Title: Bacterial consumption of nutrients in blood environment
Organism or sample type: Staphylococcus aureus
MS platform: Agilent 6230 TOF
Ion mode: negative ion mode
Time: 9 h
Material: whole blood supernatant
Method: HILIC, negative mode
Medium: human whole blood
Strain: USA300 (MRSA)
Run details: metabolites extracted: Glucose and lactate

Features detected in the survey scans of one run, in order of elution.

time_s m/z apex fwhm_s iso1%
805 236.962 6.0e3 10 -
805 434.871 5.9e3 8 -
806 296.959 6.9e3 8 -
807 235.948 6.7e3 17 -
808 209.972 1.6e4 159 -
808 211.969 1.2e4 148 -
808 160.972 7.8e3 22 -
810 388.887 7.4e3 20 -
810 366.912 6.5e3 13 -
811 137.004 1.0e4 81 -
811 508.862 6.6e3 14 -
812 300.918 1.5e4 26 -
812 1021.611 1.1e4 9 -
812 374.909 7.7e3 13 -
813 175.969 7.9e3 20 -
813 276.940 7.2e3 11 -
814 1038.008 7.2e3 8 -
815 258.931 8.6e3 11 -
815 370.897 5.8e3 43 -
816 276.944 6.2e3 9 -
817 250.954 1.1e4 32 -
817 294.947 7.1e3 10 -
818 374.904 6.8e3 28 -
819 94.011 6.3e3 238 -
820 281.006 9.3e3 20 -
820 400.903 8.0e3 30 -
820 462.866 6.0e3 22 -
821 194.963 1.8e4 29 -
821 90.135 1.6e4 16 -
821 334.922 1.1e4 116 -
821 398.892 6.3e3 24 -
821 446.887 6.2e3 27 -
822 178.954 1.5e4 62 -
823 356.914 1.1e4 52 -
823 1038.003 9.1e3 13 -
823 216.020 7.9e3 91 -
824 255.957 9.0e3 36 -
825 90.127 1.6e4 8 -
826 550.849 7.4e3 26 -
826 294.887 6.8e3 11 -
827 231.953 7.7e3 7 -
827 116.927 6.6e3 14 -
827 456.859 6.4e3 37 -
827 1065.926 6.3e3 141 -
829 434.872 5.9e3 45 -
830 430.866 6.6e3 105 -
831 308.929 8.4e3 29 -
831 498.840 6.4e3 21 -
832 266.938 8.7e3 14 -
833 111.865 1.4e4 14 -
834 446.884 6.5e3 9 -
835 390.904 1.1e4 151 -
835 368.895 8.1e3 63 -
835 362.909 7.5e3 28 -
835 508.859 6.7e3 21 -
835 205.959 6.0e3 25 -
836 306.928 9.0e3 6 -
836 236.960 6.0e3 6 -
840 370.894 6.4e3 11 -
841 306.932 8.7e3 9 -
842 160.973 9.7e3 59 -
842 374.910 7.4e3 11 -
842 388.884 7.3e3 67 -
843 294.889 7.0e3 32 -
843 235.033 6.3e3 19 -
844 340.921 7.6e3 17 -
844 258.924 6.6e3 17 -
844 370.897 6.0e3 5 -
845 194.963 1.9e4 24 -
845 232.925 1.7e4 35 -
845 266.944 9.6e3 6 -
845 392.894 6.9e3 51 -
846 281.005 7.8e3 17 -
847 175.966 8.4e3 30 -
847 1023.565 6.6e3 6 -
847 550.841 5.9e3 22 -
848 250.956 8.8e3 29 -
848 284.932 8.4e3 24 -
848 235.035 6.3e3 11 -
849 206.965 7.2e3 22 -
849 296.948 5.9e3 13 -
850 1038.001 8.9e3 31 -
850 400.897 6.6e3 12 -
851 235.950 8.8e3 37 -
851 324.920 7.1e3 57 -
851 446.891 6.1e3 9 -
852 157.008 1.7e4 172 -
854 128.967 1.5e4 31 -
854 186.970 7.5e3 28 -
854 398.899 6.3e3 43 -
855 198.965 9.7e3 55 -
855 294.948 6.5e3 23 -
856 326.910 6.9e3 7 -
857 255.957 8.6e3 60 -
857 466.873 6.4e3 52 -
858 57.976 6.1e3 142 -
859 258.929 7.1e3 7 -
859 416.904 6.1e3 20 -
860 111.861 1.3e4 9 -
860 340.924 9.2e3 66 -
860 410.893 7.1e3 24 -
860 206.962 5.9e3 12 -
861 171.064 7.5e3 151 -
862 368.895 7.8e3 12 -
862 508.864 7.1e3 30 -
863 374.910 6.3e3 18 -
864 175.968 7.6e3 17 -
865 235.034 7.6e3 23 -
867 362.905 6.8e3 6 -
867 284.931 6.4e3 8 -
867 476.861 6.1e3 8 -
868 250.959 8.4e3 19 -
868 262.921 6.6e3 36 -
868 217.018 6.2e3 16 -
869 524.839 5.9e3 42 -
870 194.960 1.9e4 18 -
871 192.938 2.7e4 133 -
871 308.924 6.9e3 24 -
872 283.005 1.2e4 87 -
872 416.898 6.5e3 30 -
872 436.875 6.2e3 113 -
872 566.823 5.8e3 71 -
873 175.970 6.8e3 10 -
875 235.950 8.0e3 24 -
875 400.899 6.5e3 13 -
876 456.859 6.3e3 43 -
877 424.894 6.4e3 46 -
878 262.925 6.2e3 28 -
879 326.912 7.2e3 33 -
879 550.846 7.1e3 51 -
879 508.865 7.0e3 11 -
881 364.921 7.0e3 15 -
881 514.865 6.4e3 9 -
882 178.843 6.3e3 109 -
883 250.956 7.8e3 10 -
883 400.903 6.7e3 14 -
884 216.019 7.0e3 34 -
884 168.978 6.2e3 7 -
885 90.130 1.7e4 7 -
885 368.894 8.7e3 70 -
885 498.843 6.1e3 19 -
886 294.889 6.7e3 32 -
886 294.947 6.5e3 35 -
887 111.868 1.3e4 12 -
888 284.930 6.9e3 52 -
888 362.902 6.8e3 7 -
888 206.962 6.3e3 15 -
889 128.968 1.4e4 55 -
889 178.955 1.3e4 27 -
890 656.881 1.0e4 250 -
891 1022.564 8.9e3 8 -
891 446.888 8.1e3 32 -
891 392.896 6.9e3 33 -
891 524.842 6.4e3 8 -
892 192.970 1.8e4 121 -
892 374.905 7.4e3 65 -
892 434.870 6.2e3 46 -
892 560.818 5.9e3 7 -
893 235.032 6.5e3 29 -
894 222.949 7.4e3 20 -
894 266.936 6.3e3 28 -
895 137.006 1.0e4 255 -
896 135.971 9.5e3 148 -
896 340.919 7.2e3 10 -
896 240.939 6.7e3 40 -
898 250.959 8.6e3 29 -
899 294.887 6.7e3 12 -
899 540.828 6.4e3 34 -
899 430.870 6.1e3 10 -
900 1038.005 9.9e3 41 -
900 392.891 6.4e3 11 -
900 308.924 6.3e3 37 -
901 255.959 8.2e3 8 -
901 436.871 7.0e3 38 -
901 416.898 6.3e3 10 -
901 474.860 6.1e3 31 -
902 364.923 7.3e3 9 -
902 472.848 6.3e3 28 -
903 234.914 8.1e3 102 -
903 370.895 7.1e3 71 -
903 116.927 6.0e3 22 -
903 324.921 5.8e3 13 -
904 281.005 7.0e3 25 -
906 514.872 6.7e3 39 -
907 111.859 1.3e4 5 -
907 290.936 8.8e3 20 -
907 255.956 6.6e3 18 -
908 394.893 8.2e3 107 -
909 196.948 7.4e3 11 -
909 400.902 7.1e3 59 -
910 306.929 8.9e3 37 -
910 240.943 6.7e3 5 -
910 162.839 6.3e3 60 -
910 472.850 6.1e3 21 -
912 129.975 2.0e4 150 -
912 162.838 7.0e3 34 -
913 217.017 6.2e3 20 -
915 281.006 7.5e3 11 -
916 240.938 6.5e3 26 -
917 474.862 6.2e3 16 -
